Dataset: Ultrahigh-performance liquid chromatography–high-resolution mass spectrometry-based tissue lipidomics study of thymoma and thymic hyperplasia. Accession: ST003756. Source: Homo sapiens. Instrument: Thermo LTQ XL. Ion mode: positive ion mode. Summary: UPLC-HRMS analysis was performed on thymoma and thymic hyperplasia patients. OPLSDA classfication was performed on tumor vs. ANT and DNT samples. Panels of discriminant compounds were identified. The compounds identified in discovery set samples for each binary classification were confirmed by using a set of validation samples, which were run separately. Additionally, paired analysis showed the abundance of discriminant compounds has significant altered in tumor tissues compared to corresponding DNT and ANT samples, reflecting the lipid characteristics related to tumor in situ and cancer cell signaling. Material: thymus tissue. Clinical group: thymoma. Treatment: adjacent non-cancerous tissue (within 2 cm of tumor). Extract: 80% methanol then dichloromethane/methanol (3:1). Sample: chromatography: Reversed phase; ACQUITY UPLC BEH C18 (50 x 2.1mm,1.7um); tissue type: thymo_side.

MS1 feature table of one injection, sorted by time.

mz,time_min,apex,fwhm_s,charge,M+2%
115.122,0.17,5.5e4,15,-,-
178.036,0.17,4.1e3,19,-,-
145.169,0.21,6.6e4,14,-,-
145.169,0.31,6.1e4,5,-,-
113.107,0.35,5.5e4,13,-,-
117.138,0.39,5.0e4,20,-,-
346.330,0.39,3.2e3,16,-,-
115.122,0.41,4.5e4,6,-,-
356.351,0.41,4.0e3,14,-,-
546.398,0.41,3.0e3,7,-,-
360.361,0.41,3.0e3,12,-,-
145.169,0.43,6.5e4,7,-,-
385.349,0.43,5.6e3,15,-,-
388.392,0.43,4.3e3,10,-,-
488.392,0.43,3.6e3,10,-,-
542.335,0.46,4.4e4,3,3,-
527.658,0.46,3.3e4,7,3,-
562.341,0.48,6.8e4,5,-,-
540.327,0.48,3.8e4,8,2,-
584.855,0.48,3.1e4,9,-,-
518.315,0.48,2.7e4,8,2,-
512.983,0.48,2.3e4,5,-,-
557.011,0.48,2.1e4,7,3,-
571.684,0.48,1.8e4,4,-,-
460.308,0.50,4.2e4,15,-,-
650.906,0.50,3.5e4,7,-,-
399.245,0.50,3.2e4,7,-,-
421.258,0.50,2.9e4,6,-,-
716.443,0.50,2.7e4,6,-,-
696.447,0.50,1.9e4,5,-,-
565.370,0.51,4.0e4,6,-,-
738.946,0.51,3.8e4,8,-,-
651.398,0.51,3.7e4,9,-,-
114.066,0.51,3.5e4,5,-,-
696.433,0.51,3.0e4,7,1,-
300.182,0.51,2.9e4,6,-,-
379.248,0.51,2.8e4,8,-,-
401.260,0.51,2.7e4,5,-,-
314.099,0.51,2.7e4,6,-,-
650.403,0.51,2.6e4,5,-,-
